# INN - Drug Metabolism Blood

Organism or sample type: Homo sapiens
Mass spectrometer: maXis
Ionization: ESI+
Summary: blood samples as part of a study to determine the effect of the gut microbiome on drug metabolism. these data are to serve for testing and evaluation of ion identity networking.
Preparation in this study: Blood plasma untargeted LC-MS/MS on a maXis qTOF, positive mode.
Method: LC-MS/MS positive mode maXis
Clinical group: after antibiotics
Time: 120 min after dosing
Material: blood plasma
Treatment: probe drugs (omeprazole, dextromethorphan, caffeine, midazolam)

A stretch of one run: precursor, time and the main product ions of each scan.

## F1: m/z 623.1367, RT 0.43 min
| 623.137 | 74 |
| 540.006 | 19 |
| 477.985 | 8 |
| 475.993 | 4 |
| 457.977 | 5 |
| 415.973 | 4 |
| 349.059 | 10 |
| 337.062 | 4 |
| 335.039 | 4 |
| 333.946 | 4 |
| 333.050 | 4 |
| 332.053 | 14 |
| 331.049 | 100 |
| 305.064 | 5 |
| 291.945 | 4 |
| 287.057 | 16 |
| 269.045 | 5 |
| 225.057 | 6 |

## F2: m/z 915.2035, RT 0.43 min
| 661.078 | 2 |
| 629.148 | 6 |
| 625.138 | 8 |
| 624.131 | 16 |
| 623.135 | 100 |
| 349.056 | 6 |
| 337.060 | 12 |
| 333.061 | 3 |
| 332.051 | 8 |
| 331.049 | 69 |
| 330.994 | 3 |
| 315.086 | 9 |
| 305.060 | 2 |
| 293.098 | 9 |
| 288.055 | 2 |
| 287.055 | 7 |
| 269.041 | 7 |

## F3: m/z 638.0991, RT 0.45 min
| 359.043 | 4 |
| 349.036 | 3 |
| 347.016 | 4 |
| 346.025 | 6 |
| 341.069 | 6 |
| 294.104 | 18 |
| 293.098 | 100 |
| 160.065 | 23 |
| 132.068 | 5 |

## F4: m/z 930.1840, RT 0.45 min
| 683.065 | 4 |
| 661.014 | 5 |
| 640.099 | 6 |
| 639.107 | 10 |
| 638.102 | 9 |
| 637.078 | 4 |
| 623.139 | 5 |
| 353.037 | 4 |
| 349.024 | 8 |
| 315.080 | 12 |
| 296.104 | 3 |
| 295.112 | 4 |
| 294.106 | 6 |
| 293.100 | 100 |
| 205.118 | 3 |
| 204.155 | 4 |
| 192.018 | 4 |
| 132.070 | 4 |

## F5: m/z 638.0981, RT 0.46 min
| 475.905 | 4 |
| 351.015 | 5 |
| 349.015 | 7 |
| 348.980 | 4 |
| 347.015 | 5 |
| 343.199 | 4 |
| 305.024 | 2 |
| 295.102 | 3 |
| 294.161 | 2 |
| 294.102 | 22 |
| 293.100 | 100 |
| 161.061 | 4 |
| 160.061 | 49 |
| 132.068 | 8 |

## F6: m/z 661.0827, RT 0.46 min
| 661.078 | 91 |
| 528.040 | 10 |
| 484.059 | 10 |
| 470.034 | 8 |
| 369.004 | 8 |
| 368.003 | 6 |
| 330.995 | 7 |
| 325.006 | 7 |
| 317.090 | 8 |
| 316.086 | 25 |
| 315.079 | 100 |
| 312.014 | 7 |

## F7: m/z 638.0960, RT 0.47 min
| 435.987 | 2 |
| 355.005 | 3 |
| 345.016 | 3 |
| 306.035 | 5 |
| 295.098 | 4 |
| 294.102 | 15 |
| 293.100 | 100 |
| 246.013 | 4 |
| 187.049 | 4 |
| 185.025 | 4 |
| 162.162 | 3 |
| 160.063 | 14 |
| 132.065 | 4 |

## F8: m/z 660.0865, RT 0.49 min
| 546.093 | 2 |
| 529.047 | 4 |
| 443.102 | 3 |
| 372.039 | 3 |
| 368.981 | 3 |
| 337.067 | 6 |
| 325.004 | 3 |
| 316.082 | 21 |
| 316.012 | 5 |
| 315.082 | 100 |
| 297.958 | 3 |
| 294.992 | 3 |
| 293.097 | 7 |
| 79.972 | 5 |

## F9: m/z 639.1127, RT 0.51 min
| 402.012 | 4 |
| 351.015 | 8 |
| 303.036 | 3 |
| 295.284 | 3 |
| 294.104 | 11 |
| 293.101 | 100 |
| 293.041 | 4 |
| 249.109 | 4 |
| 247.093 | 3 |
| 161.052 | 5 |
| 160.060 | 32 |
| 132.065 | 5 |

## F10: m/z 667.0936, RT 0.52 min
| 667.102 | 23 |
| 648.102 | 8 |
| 647.106 | 24 |
| 623.024 | 30 |
| 622.028 | 100 |
| 579.038 | 7 |
| 577.116 | 7 |
| 532.920 | 6 |
| 460.020 | 6 |
| 376.001 | 9 |
| 375.011 | 49 |
| 372.949 | 6 |
| 359.034 | 6 |
| 331.054 | 8 |
| 316.089 | 16 |
| 315.079 | 35 |
| 315.032 | 9 |
| 269.941 | 11 |

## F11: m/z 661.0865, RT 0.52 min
| 661.086 | 47 |
| 604.080 | 7 |
| 543.944 | 7 |
| 487.828 | 5 |
| 457.023 | 4 |
| 424.027 | 5 |
| 405.015 | 6 |
| 398.009 | 5 |
| 387.015 | 8 |
| 347.008 | 5 |
| 332.052 | 5 |
| 316.091 | 14 |
| 316.066 | 14 |
| 315.080 | 100 |
| 309.945 | 6 |

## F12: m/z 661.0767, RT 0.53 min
| 661.085 | 41 |
| 622.035 | 10 |
| 546.068 | 3 |
| 528.045 | 5 |
| 470.064 | 4 |
| 414.025 | 4 |
| 371.009 | 2 |
| 368.996 | 3 |
| 331.136 | 2 |
| 331.043 | 5 |
| 317.082 | 4 |
| 316.234 | 3 |
| 316.083 | 13 |
| 315.082 | 100 |
| 247.934 | 3 |

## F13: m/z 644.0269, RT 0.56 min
| 542.971 | 7 |
| 527.827 | 6 |
| 416.167 | 7 |
| 414.950 | 7 |
| 371.032 | 8 |
| 354.037 | 8 |
| 353.029 | 100 |
| 352.028 | 7 |
| 337.066 | 9 |
| 315.134 | 9 |
| 215.112 | 5 |
| 160.061 | 8 |

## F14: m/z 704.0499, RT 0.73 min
| 700.865 | 6 |
| 650.363 | 5 |
| 648.221 | 8 |
| 645.841 | 6 |
| 644.993 | 21 |
| 644.011 | 100 |
| 606.406 | 9 |
| 602.000 | 8 |
| 597.013 | 5 |
| 589.032 | 6 |
| 501.979 | 8 |
| 480.188 | 9 |
| 479.003 | 11 |
| 424.896 | 6 |
| 316.084 | 9 |
| 315.085 | 9 |
| 309.963 | 9 |
| 158.964 | 8 |

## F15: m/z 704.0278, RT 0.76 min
| 670.894 | 7 |
| 668.034 | 12 |
| 645.010 | 14 |
| 644.007 | 100 |
| 643.883 | 7 |
| 630.974 | 8 |
| 623.996 | 7 |
| 617.060 | 6 |
| 614.926 | 8 |
| 604.029 | 15 |
| 592.600 | 7 |
| 550.773 | 12 |
| 473.965 | 10 |
| 473.852 | 12 |
| 428.954 | 11 |
| 397.942 | 9 |
| 345.987 | 9 |
| 164.044 | 11 |

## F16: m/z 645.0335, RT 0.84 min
| 643.235 | 62 |
| 642.703 | 55 |
| 627.755 | 55 |
| 567.978 | 47 |
| 525.482 | 60 |
| 431.941 | 58 |
| 289.172 | 55 |
| 134.999 | 100 |

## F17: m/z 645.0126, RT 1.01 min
| 580.145 | 65 |
| 576.891 | 76 |
| 535.651 | 50 |
| 502.960 | 50 |
| 499.471 | 79 |
| 497.885 | 59 |
| 373.938 | 97 |
| 373.030 | 47 |
| 350.902 | 68 |
| 324.889 | 100 |
| 203.049 | 50 |

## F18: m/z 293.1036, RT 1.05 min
| 276.951 | 4 |
| 247.097 | 6 |
| 213.968 | 5 |
| 161.064 | 18 |
| 160.061 | 100 |
| 153.050 | 4 |
| 132.067 | 46 |
| 90.974 | 7 |

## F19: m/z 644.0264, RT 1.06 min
| 634.707 | 44 |
| 521.756 | 62 |
| 496.898 | 85 |
| 463.436 | 44 |
| 460.820 | 67 |
| 430.983 | 59 |
| 426.937 | 100 |
| 396.872 | 51 |
| 368.987 | 41 |
| 175.027 | 77 |
| 135.003 | 79 |

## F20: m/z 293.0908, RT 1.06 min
| 262.918 | 9 |
| 251.055 | 10 |
| 247.098 | 21 |
| 232.913 | 8 |
| 226.948 | 6 |
| 220.998 | 7 |
| 204.910 | 16 |
| 160.062 | 100 |
| 160.026 | 11 |
| 132.067 | 38 |

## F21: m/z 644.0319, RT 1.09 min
| 638.935 | 61 |
| 596.712 | 70 |
| 586.917 | 64 |
| 586.759 | 97 |
| 551.859 | 70 |
| 537.825 | 73 |
| 532.977 | 97 |
| 501.038 | 85 |
| 494.893 | 55 |
| 490.859 | 94 |
| 484.792 | 100 |

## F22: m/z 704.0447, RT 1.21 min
| 645.004 | 13 |
| 644.004 | 100 |
| 643.930 | 5 |
| 632.807 | 9 |
| 609.076 | 8 |
| 567.932 | 10 |
| 540.952 | 8 |
| 540.753 | 7 |
| 426.827 | 7 |
| 340.927 | 5 |
| 298.880 | 8 |
| 86.099 | 8 |

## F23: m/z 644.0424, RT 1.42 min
| 634.778 | 62 |
| 574.833 | 78 |
| 550.980 | 91 |
| 502.976 | 100 |
| 456.859 | 62 |
| 409.122 | 97 |
| 313.887 | 69 |

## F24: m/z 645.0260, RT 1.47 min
| 602.996 | 49 |
| 576.905 | 54 |
| 535.968 | 100 |
| 529.687 | 63 |
| 522.829 | 59 |
| 495.004 | 49 |
| 442.957 | 44 |
| 441.979 | 59 |
| 432.755 | 61 |
| 136.010 | 56 |

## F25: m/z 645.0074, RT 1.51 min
| 645.013 | 100 |
| 586.819 | 11 |
| 579.292 | 9 |
| 510.877 | 18 |
| 500.812 | 14 |

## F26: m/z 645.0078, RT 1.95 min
| 616.961 | 59 |
| 569.978 | 74 |
| 547.966 | 68 |
| 526.981 | 91 |
| 521.889 | 68 |
| 511.373 | 79 |
| 456.915 | 53 |
| 448.952 | 53 |
| 442.000 | 97 |
| 355.051 | 71 |
| 322.905 | 100 |
| 318.827 | 82 |
| 287.023 | 71 |

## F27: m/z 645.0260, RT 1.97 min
| 645.017 | 100 |
| 588.998 | 44 |
| 586.870 | 22 |
| 569.615 | 42 |
| 562.945 | 33 |
| 544.014 | 21 |
| 540.880 | 32 |
| 527.001 | 22 |
| 520.838 | 43 |
| 426.902 | 47 |
| 422.996 | 59 |
| 393.319 | 33 |
| 348.715 | 43 |
| 318.951 | 33 |
| 175.034 | 38 |

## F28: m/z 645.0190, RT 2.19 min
| 645.009 | 100 |
| 555.345 | 24 |
| 532.923 | 26 |
| 520.936 | 25 |
| 430.955 | 21 |
| 408.931 | 30 |
| 377.006 | 18 |
| 363.867 | 18 |
| 328.153 | 27 |
| 219.108 | 28 |
| 198.873 | 25 |
| 184.927 | 32 |

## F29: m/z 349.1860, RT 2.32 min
| 349.185 | 100 |
| 347.140 | 9 |
| 331.824 | 14 |
| 321.023 | 8 |
| 293.081 | 13 |
| 283.085 | 9 |
| 268.783 | 8 |
| 259.214 | 7 |
| 214.058 | 16 |
| 140.069 | 12 |

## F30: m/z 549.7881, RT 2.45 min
| 549.789 | 100 |
| 547.035 | 4 |
| 477.232 | 4 |
| 472.771 | 5 |
| 435.176 | 9 |
| 399.337 | 4 |
| 385.176 | 5 |
| 357.058 | 6 |
| 325.144 | 6 |
| 324.141 | 12 |
| 299.096 | 4 |
| 296.144 | 5 |
| 263.127 | 4 |
| 218.113 | 5 |
| 165.078 | 9 |
| 160.098 | 5 |
| 159.089 | 6 |
| 110.069 | 12 |

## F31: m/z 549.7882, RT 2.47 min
| 549.789 | 100 |
| 528.183 | 8 |
| 484.467 | 7 |
| 482.967 | 10 |
| 453.210 | 8 |
| 446.939 | 8 |
| 439.004 | 7 |
| 428.867 | 9 |
| 393.977 | 8 |
| 361.008 | 7 |
| 297.165 | 8 |
| 296.153 | 25 |
| 273.914 | 8 |
| 201.132 | 9 |
| 196.089 | 14 |
| 169.075 | 7 |
| 111.075 | 7 |
| 110.071 | 14 |

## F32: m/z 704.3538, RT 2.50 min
| 646.037 | 14 |
| 645.018 | 24 |
| 644.011 | 100 |
| 626.692 | 10 |
| 569.790 | 10 |
| 492.767 | 9 |
| 459.027 | 11 |
| 306.850 | 10 |
| 292.100 | 12 |
| 216.921 | 14 |
| 215.049 | 9 |
| 204.096 | 20 |
| 202.125 | 13 |
| 198.034 | 9 |
| 186.072 | 16 |
| 185.094 | 11 |
| 128.110 | 13 |
| 80.946 | 9 |

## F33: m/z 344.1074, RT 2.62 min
| 344.108 | 100 |
| 342.086 | 3 |
| 329.086 | 3 |
| 328.085 | 2 |
| 327.007 | 4 |
| 311.127 | 6 |
| 311.084 | 3 |
| 310.059 | 3 |
| 300.122 | 2 |
| 297.107 | 2 |
| 296.103 | 3 |
| 285.127 | 4 |
| 285.089 | 2 |
| 255.822 | 2 |
| 198.059 | 7 |
| 152.070 | 2 |
| 141.936 | 3 |
| 138.096 | 2 |

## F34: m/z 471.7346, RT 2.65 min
| 453.189 | 9 |
| 442.027 | 9 |
| 411.163 | 8 |
| 371.220 | 11 |
| 348.168 | 8 |
| 341.195 | 8 |
| 339.127 | 8 |
| 335.651 | 8 |
| 296.152 | 13 |
| 214.942 | 9 |
| 173.129 | 8 |
| 159.092 | 8 |
| 132.103 | 23 |
| 120.078 | 8 |
| 110.071 | 8 |
| 87.082 | 8 |
| 86.095 | 100 |
| 80.947 | 13 |

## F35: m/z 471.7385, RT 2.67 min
| 436.169 | 6 |
| 397.181 | 10 |
| 393.228 | 6 |
| 392.201 | 9 |
| 332.219 | 7 |
| 325.130 | 5 |
| 324.149 | 18 |
| 296.150 | 19 |
| 272.888 | 5 |
| 246.192 | 15 |
| 201.126 | 6 |
| 191.035 | 6 |
| 173.133 | 10 |
| 170.059 | 6 |
| 132.103 | 59 |
| 87.098 | 19 |
| 86.096 | 100 |
| 83.059 | 5 |

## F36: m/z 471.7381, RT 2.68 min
| 427.036 | 12 |
| 398.188 | 12 |
| 397.185 | 20 |
| 368.682 | 11 |
| 359.988 | 11 |
| 324.150 | 17 |
| 297.152 | 12 |
| 296.156 | 13 |
| 287.976 | 11 |
| 263.193 | 10 |
| 245.193 | 19 |
| 232.988 | 24 |
| 184.142 | 14 |
| 159.091 | 11 |
| 132.103 | 69 |
| 129.065 | 12 |
| 87.102 | 13 |
| 86.097 | 100 |

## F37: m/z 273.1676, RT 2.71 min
| 273.172 | 100 |
| 265.073 | 10 |
| 205.144 | 9 |
| 107.090 | 12 |

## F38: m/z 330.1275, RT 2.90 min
| 330.124 | 100 |
| 328.114 | 50 |
| 314.904 | 6 |
| 297.150 | 10 |
| 296.138 | 8 |
| 283.157 | 6 |
| 270.135 | 7 |
| 221.012 | 8 |
| 200.998 | 6 |
| 200.956 | 5 |
| 183.067 | 8 |
| 182.067 | 59 |
| 151.098 | 12 |
| 150.093 | 22 |
| 149.071 | 23 |
| 126.056 | 7 |
| 80.946 | 6 |
| 77.877 | 5 |

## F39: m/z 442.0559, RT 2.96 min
| 373.004 | 8 |
| 362.102 | 7 |
| 328.111 | 11 |
| 299.134 | 9 |
| 297.150 | 28 |
| 282.128 | 14 |
| 276.832 | 7 |
| 272.963 | 9 |
| 238.086 | 9 |
| 211.078 | 8 |
| 183.069 | 12 |
| 182.065 | 100 |
| 179.942 | 11 |
| 151.099 | 11 |
| 150.092 | 8 |
| 149.071 | 7 |
| 144.991 | 8 |
| 137.078 | 8 |

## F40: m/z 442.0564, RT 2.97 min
| 409.786 | 7 |
| 368.021 | 9 |
| 363.098 | 9 |
| 362.101 | 6 |
| 357.815 | 6 |
| 349.427 | 13 |
| 322.377 | 5 |
| 318.068 | 9 |
| 305.026 | 6 |
| 296.142 | 6 |
| 282.125 | 6 |
| 268.147 | 6 |
| 183.069 | 18 |
| 182.065 | 100 |
| 167.153 | 7 |
| 152.077 | 6 |
| 151.101 | 30 |
| 150.074 | 8 |

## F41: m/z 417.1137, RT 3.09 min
| 417.112 | 85 |
| 385.192 | 5 |
| 343.140 | 6 |
| 322.140 | 6 |
| 296.809 | 6 |
| 265.061 | 16 |
| 264.056 | 41 |
| 264.019 | 4 |
| 247.051 | 17 |
| 246.044 | 86 |
| 238.945 | 6 |
| 229.036 | 7 |
| 228.034 | 100 |
| 218.992 | 6 |
| 216.126 | 5 |
| 201.044 | 4 |
| 164.999 | 4 |
| 116.130 | 4 |

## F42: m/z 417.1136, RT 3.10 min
| 417.110 | 96 |
| 415.205 | 8 |
| 414.030 | 20 |
| 399.130 | 11 |
| 386.979 | 12 |
| 321.033 | 9 |
| 318.971 | 14 |
| 300.237 | 10 |
| 278.836 | 8 |
| 264.056 | 35 |
| 246.045 | 100 |
| 246.008 | 9 |
| 244.278 | 11 |
| 229.037 | 14 |
| 228.037 | 74 |
| 210.032 | 10 |
| 186.993 | 8 |
| 186.901 | 11 |

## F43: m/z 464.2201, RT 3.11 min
| 464.218 | 100 |
| 448.911 | 4 |
| 446.195 | 4 |
| 429.094 | 4 |
| 404.174 | 4 |
| 373.162 | 4 |
| 360.130 | 5 |
| 314.877 | 4 |
| 314.146 | 5 |
| 297.126 | 24 |
| 296.912 | 4 |
| 296.142 | 4 |
| 241.127 | 4 |
| 238.114 | 5 |
| 237.135 | 4 |
| 237.103 | 5 |
| 198.115 | 4 |
| 186.076 | 5 |

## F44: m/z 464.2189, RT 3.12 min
| 464.219 | 100 |
| 446.068 | 5 |
| 412.278 | 8 |
| 405.995 | 4 |
| 375.159 | 4 |
| 319.803 | 4 |
| 317.152 | 5 |
| 309.151 | 5 |
| 297.124 | 39 |
| 289.168 | 11 |
| 289.126 | 3 |
| 288.159 | 8 |
| 252.810 | 3 |
| 239.186 | 4 |
| 217.021 | 5 |
| 216.067 | 5 |
| 180.102 | 4 |
| 165.053 | 3 |

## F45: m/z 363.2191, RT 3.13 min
| 363.220 | 100 |
| 361.204 | 11 |
| 334.924 | 9 |
| 328.202 | 8 |
| 327.203 | 8 |
| 309.182 | 8 |
| 294.081 | 9 |
| 269.186 | 12 |
| 267.171 | 7 |
| 243.014 | 12 |
| 229.140 | 9 |
| 219.115 | 8 |
| 194.082 | 8 |
| 163.074 | 11 |
| 138.057 | 9 |
| 134.045 | 7 |
| 120.080 | 14 |
| 109.066 | 9 |

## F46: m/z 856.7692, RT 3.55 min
| 855.134 | 30 |
| 853.736 | 28 |
| 853.255 | 35 |
| 852.612 | 32 |
| 847.401 | 38 |
| 842.910 | 26 |
| 836.979 | 26 |
| 822.431 | 27 |
| 248.125 | 27 |
| 245.076 | 37 |
| 244.135 | 27 |
| 240.139 | 27 |
| 233.130 | 30 |
| 230.114 | 25 |
| 217.088 | 46 |
| 136.078 | 52 |
| 129.104 | 87 |
| 120.081 | 100 |

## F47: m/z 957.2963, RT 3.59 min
| 944.104 | 38 |
| 943.793 | 24 |
| 915.323 | 26 |
| 914.250 | 27 |
| 887.419 | 30 |
| 873.279 | 26 |
| 802.017 | 25 |
| 456.246 | 25 |
| 366.140 | 57 |
| 274.099 | 29 |
| 204.089 | 90 |
| 187.111 | 27 |
| 173.131 | 35 |
| 138.056 | 51 |
| 121.028 | 31 |
| 120.080 | 100 |
| 86.095 | 51 |
| 84.045 | 33 |

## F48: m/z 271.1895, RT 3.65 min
| 271.190 | 100 |
| 256.258 | 3 |
| 256.120 | 3 |
| 255.158 | 2 |
| 253.194 | 3 |
| 189.132 | 4 |
| 186.977 | 2 |
| 169.982 | 4 |
| 133.108 | 3 |
| 109.100 | 3 |

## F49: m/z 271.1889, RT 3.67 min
| 271.190 | 100 |
| 256.265 | 12 |
| 255.166 | 5 |
| 252.157 | 6 |
| 197.138 | 7 |
| 186.924 | 3 |
| 136.922 | 4 |
| 126.064 | 4 |
| 95.085 | 5 |
| 88.077 | 5 |
| 83.088 | 5 |

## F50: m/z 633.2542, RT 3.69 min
| 633.255 | 100 |
| 617.265 | 6 |
| 573.242 | 5 |
| 569.971 | 7 |
| 505.679 | 5 |
| 456.184 | 6 |
| 447.747 | 7 |
| 429.164 | 7 |
| 411.154 | 7 |
| 301.135 | 5 |
| 300.138 | 14 |
| 299.138 | 16 |
| 253.135 | 6 |
| 213.162 | 5 |
| 207.112 | 9 |
| 188.076 | 5 |
| 102.059 | 5 |
| 86.094 | 7 |

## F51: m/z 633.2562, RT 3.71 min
| 633.258 | 100 |
| 616.266 | 11 |
| 597.890 | 12 |
| 578.026 | 10 |
| 495.818 | 10 |
| 475.354 | 10 |
| 475.243 | 13 |
| 431.248 | 13 |
| 409.136 | 11 |
| 399.154 | 11 |
| 327.135 | 23 |
| 300.147 | 11 |
| 299.138 | 41 |
| 261.226 | 17 |
| 226.955 | 12 |
| 225.092 | 10 |
| 203.137 | 18 |
| 172.073 | 11 |

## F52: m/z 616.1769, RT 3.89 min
| 616.173 | 100 |
| 614.200 | 9 |
| 600.257 | 6 |
| 572.956 | 6 |
| 572.194 | 6 |
| 558.194 | 7 |
| 558.160 | 8 |
| 557.166 | 15 |
| 515.939 | 7 |
| 498.155 | 7 |
| 462.202 | 9 |
| 426.125 | 6 |
| 331.954 | 8 |
| 311.949 | 8 |
| 300.869 | 6 |
| 234.874 | 6 |
| 227.926 | 6 |
| 226.948 | 6 |

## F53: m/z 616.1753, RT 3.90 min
| 616.175 | 100 |
| 614.597 | 1 |
| 614.187 | 11 |
| 613.608 | 1 |
| 558.753 | 2 |
| 558.177 | 5 |
| 557.152 | 8 |
| 556.195 | 2 |
| 549.774 | 2 |
| 543.491 | 2 |
| 484.130 | 2 |
| 481.178 | 2 |
| 441.837 | 1 |
| 413.985 | 2 |
| 399.005 | 1 |
| 386.355 | 2 |
| 283.244 | 2 |
| 83.022 | 2 |

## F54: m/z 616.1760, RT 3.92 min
| 616.178 | 100 |
| 614.186 | 5 |
| 590.735 | 1 |
| 581.253 | 1 |
| 568.142 | 1 |
| 559.172 | 1 |
| 558.160 | 6 |
| 557.167 | 14 |
| 555.168 | 2 |
| 499.158 | 4 |
| 498.144 | 4 |
| 480.219 | 1 |
| 476.178 | 1 |
| 378.000 | 1 |
| 360.050 | 1 |
| 344.180 | 1 |
| 331.956 | 1 |
| 128.951 | 1 |

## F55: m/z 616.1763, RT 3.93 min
| 616.178 | 100 |
| 614.180 | 10 |
| 560.160 | 1 |
| 559.167 | 2 |
| 558.163 | 8 |
| 557.164 | 13 |
| 555.170 | 2 |
| 544.140 | 1 |
| 499.147 | 4 |
| 498.152 | 7 |
| 497.147 | 1 |
| 496.152 | 2 |
| 495.145 | 1 |
| 494.199 | 1 |
| 455.330 | 1 |
| 448.425 | 1 |
| 387.959 | 1 |
| 79.055 | 1 |

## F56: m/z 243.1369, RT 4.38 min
| 243.137 | 100 |
| 238.879 | 6 |
| 228.896 | 5 |
| 225.188 | 7 |
| 220.907 | 22 |
| 220.874 | 11 |
| 219.868 | 9 |
| 217.880 | 8 |
| 210.880 | 11 |
| 128.987 | 11 |
| 115.963 | 10 |

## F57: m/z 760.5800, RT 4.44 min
| 760.580 | 54 |
| 758.600 | 10 |
| 745.917 | 5 |
| 743.264 | 5 |
| 728.717 | 5 |
| 702.021 | 5 |
| 692.246 | 5 |
| 646.407 | 8 |
| 617.904 | 5 |
| 559.703 | 6 |
| 483.654 | 5 |
| 396.997 | 5 |
| 299.171 | 6 |
| 285.081 | 5 |
| 186.083 | 10 |
| 184.076 | 100 |
| 159.107 | 5 |
| 83.020 | 5 |

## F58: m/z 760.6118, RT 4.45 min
| 758.559 | 18 |
| 755.009 | 18 |
| 752.756 | 9 |
| 746.368 | 9 |
| 737.500 | 8 |
| 653.320 | 8 |
| 601.654 | 12 |
| 597.078 | 10 |
| 579.631 | 10 |
| 416.771 | 9 |
| 276.153 | 9 |
| 245.080 | 11 |
| 238.126 | 8 |
| 221.183 | 11 |
| 212.099 | 8 |
| 185.079 | 20 |
| 184.075 | 100 |
| 166.067 | 10 |

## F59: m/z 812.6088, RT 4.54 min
| 812.611 | 59 |
| 810.617 | 8 |
| 809.602 | 17 |
| 808.575 | 10 |
| 792.510 | 4 |
| 790.871 | 4 |
| 759.880 | 11 |
| 751.913 | 5 |
| 751.509 | 5 |
| 705.364 | 4 |
| 695.770 | 4 |
| 619.831 | 4 |
| 485.209 | 4 |
| 372.342 | 4 |
| 184.074 | 100 |
| 180.903 | 4 |
| 159.095 | 4 |
| 133.084 | 5 |

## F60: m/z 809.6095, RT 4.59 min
| 799.199 | 10 |
| 768.872 | 7 |
| 765.227 | 12 |
| 750.495 | 13 |
| 749.514 | 12 |
| 625.524 | 12 |
| 597.323 | 5 |
| 484.930 | 5 |
| 436.219 | 5 |
| 431.218 | 5 |
| 422.248 | 6 |
| 256.885 | 5 |
| 186.078 | 7 |
| 185.128 | 6 |
| 184.833 | 5 |
| 184.075 | 100 |
| 151.148 | 5 |
| 86.093 | 6 |

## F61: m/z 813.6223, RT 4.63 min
| 813.614 | 26 |
| 811.701 | 3 |
| 811.616 | 7 |
| 810.610 | 10 |
| 809.594 | 3 |
| 654.222 | 3 |
| 635.332 | 3 |
| 501.264 | 3 |
| 483.311 | 3 |
| 345.212 | 3 |
| 326.381 | 3 |
| 310.210 | 3 |
| 185.081 | 5 |
| 184.075 | 100 |
| 169.096 | 3 |
| 129.102 | 3 |
| 97.099 | 3 |
| 86.098 | 5 |

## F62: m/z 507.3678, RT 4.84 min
| 507.361 | 70 |
| 505.349 | 100 |
| 504.307 | 18 |
| 489.350 | 20 |
| 482.230 | 15 |
| 471.557 | 13 |
| 461.225 | 21 |
| 459.229 | 28 |
| 451.315 | 13 |
| 423.193 | 15 |
| 411.197 | 13 |
| 390.267 | 16 |
| 319.226 | 30 |
| 289.179 | 21 |
| 225.050 | 14 |
| 163.977 | 16 |
| 140.073 | 13 |
| 128.111 | 13 |

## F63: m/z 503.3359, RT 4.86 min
| 503.331 | 100 |
| 501.403 | 6 |
| 501.317 | 12 |
| 500.349 | 6 |
| 485.295 | 9 |
| 459.230 | 9 |
| 424.206 | 7 |
| 423.199 | 12 |
| 351.971 | 8 |
| 297.141 | 7 |
| 284.189 | 10 |
| 283.190 | 32 |
| 263.249 | 6 |
| 245.152 | 7 |
| 237.172 | 7 |
| 236.256 | 8 |
| 199.028 | 6 |
| 147.113 | 6 |

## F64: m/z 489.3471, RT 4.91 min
| 487.336 | 100 |
| 486.359 | 9 |
| 469.340 | 9 |
| 455.344 | 5 |
| 425.779 | 6 |
| 401.191 | 6 |
| 373.244 | 5 |
| 363.253 | 6 |
| 333.206 | 6 |
| 323.252 | 7 |
| 309.225 | 7 |
| 216.037 | 6 |
| 197.120 | 7 |
| 163.148 | 5 |
| 149.130 | 6 |
| 146.913 | 6 |
| 133.103 | 7 |
| 112.124 | 5 |

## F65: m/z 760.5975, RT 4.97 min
| 758.576 | 5 |
| 758.509 | 2 |
| 757.615 | 3 |
| 414.274 | 2 |
| 219.911 | 2 |
| 186.080 | 2 |
| 185.080 | 13 |
| 184.074 | 100 |

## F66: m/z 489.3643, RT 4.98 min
| 487.339 | 100 |
| 487.263 | 6 |
| 486.338 | 8 |
| 473.356 | 12 |
| 471.349 | 5 |
| 468.380 | 6 |
| 447.186 | 5 |
| 371.301 | 5 |
| 345.234 | 4 |
| 311.100 | 4 |
| 244.129 | 4 |
| 227.064 | 4 |
| 205.122 | 5 |
| 186.134 | 5 |
| 158.964 | 4 |
| 147.117 | 4 |
| 127.077 | 4 |
| 114.100 | 5 |

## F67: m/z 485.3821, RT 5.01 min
| 482.351 | 65 |
| 467.370 | 100 |
| 465.373 | 37 |
| 431.348 | 37 |
| 414.354 | 43 |
| 413.350 | 44 |
| 405.342 | 61 |
| 347.258 | 52 |
| 337.276 | 40 |
| 307.270 | 50 |
| 299.283 | 36 |
| 299.259 | 44 |
| 291.230 | 48 |
| 282.255 | 35 |
| 281.254 | 62 |
| 263.242 | 36 |
| 151.110 | 53 |
| 99.084 | 45 |

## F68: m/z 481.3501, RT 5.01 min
| 481.352 | 100 |
| 479.369 | 8 |
| 479.348 | 9 |
| 467.370 | 5 |
| 465.356 | 4 |
| 449.376 | 4 |
| 383.323 | 4 |
| 347.255 | 5 |
| 340.249 | 4 |
| 339.255 | 16 |
| 337.237 | 4 |
| 331.261 | 4 |
| 321.249 | 5 |
| 291.230 | 6 |
| 281.242 | 4 |
| 279.229 | 4 |
| 277.218 | 5 |
| 95.082 | 4 |

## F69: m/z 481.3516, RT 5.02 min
| 481.351 | 100 |
| 479.360 | 13 |
| 479.268 | 3 |
| 467.362 | 5 |
| 449.346 | 4 |
| 431.356 | 5 |
| 424.288 | 3 |
| 423.344 | 3 |
| 405.333 | 5 |
| 368.057 | 3 |
| 347.260 | 3 |
| 339.251 | 15 |
| 337.239 | 6 |
| 299.154 | 3 |
| 291.232 | 5 |
| 279.228 | 4 |
| 185.135 | 5 |
| 142.087 | 3 |

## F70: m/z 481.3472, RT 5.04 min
| 481.350 | 100 |
| 479.370 | 13 |
| 479.332 | 21 |
| 478.359 | 10 |
| 447.341 | 7 |
| 440.195 | 6 |
| 433.373 | 6 |
| 417.371 | 6 |
| 361.266 | 6 |
| 340.252 | 15 |
| 339.249 | 34 |
| 338.244 | 7 |
| 335.272 | 6 |
| 333.264 | 7 |
| 223.029 | 7 |
| 214.099 | 7 |
| 207.144 | 6 |
| 123.116 | 7 |

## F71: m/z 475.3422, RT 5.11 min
| 473.369 | 52 |
| 473.327 | 85 |
| 459.342 | 51 |
| 457.356 | 100 |
| 419.235 | 58 |
| 413.838 | 51 |
| 392.377 | 57 |
| 375.034 | 61 |
| 343.269 | 85 |
| 333.278 | 72 |
| 289.179 | 54 |
| 263.204 | 55 |
| 245.161 | 52 |
| 239.224 | 70 |
| 216.180 | 51 |
| 185.136 | 49 |
| 184.088 | 51 |
| 81.070 | 51 |

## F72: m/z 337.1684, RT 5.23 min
| 337.168 | 100 |
| 335.148 | 9 |
| 333.133 | 11 |
| 239.054 | 13 |
| 227.041 | 7 |
| 225.049 | 17 |
| 211.024 | 17 |
| 203.023 | 6 |
| 197.020 | 7 |
| 195.068 | 6 |
| 189.006 | 18 |
| 187.009 | 10 |
| 185.013 | 12 |
| 184.981 | 7 |
| 183.001 | 6 |
| 171.031 | 6 |
| 170.995 | 15 |
| 153.020 | 15 |

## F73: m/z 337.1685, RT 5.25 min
| 337.170 | 100 |
| 335.151 | 22 |
| 253.075 | 16 |
| 239.059 | 12 |
| 227.065 | 12 |
| 226.058 | 10 |
| 225.047 | 29 |
| 213.008 | 9 |
| 211.028 | 10 |
| 203.020 | 10 |
| 199.003 | 20 |
| 189.004 | 16 |
| 185.014 | 9 |
| 179.035 | 12 |
| 174.992 | 12 |
| 170.995 | 33 |
| 167.037 | 11 |
| 156.981 | 9 |

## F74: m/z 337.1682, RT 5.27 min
| 337.169 | 100 |
| 335.154 | 23 |
| 241.060 | 12 |
| 239.059 | 15 |
| 225.042 | 26 |
| 213.028 | 12 |
| 211.027 | 19 |
| 199.027 | 18 |
| 198.998 | 17 |
| 193.049 | 11 |
| 189.008 | 39 |
| 185.012 | 30 |
| 182.997 | 19 |
| 179.037 | 15 |
| 174.996 | 15 |
| 170.999 | 22 |
| 169.059 | 12 |
| 143.004 | 10 |
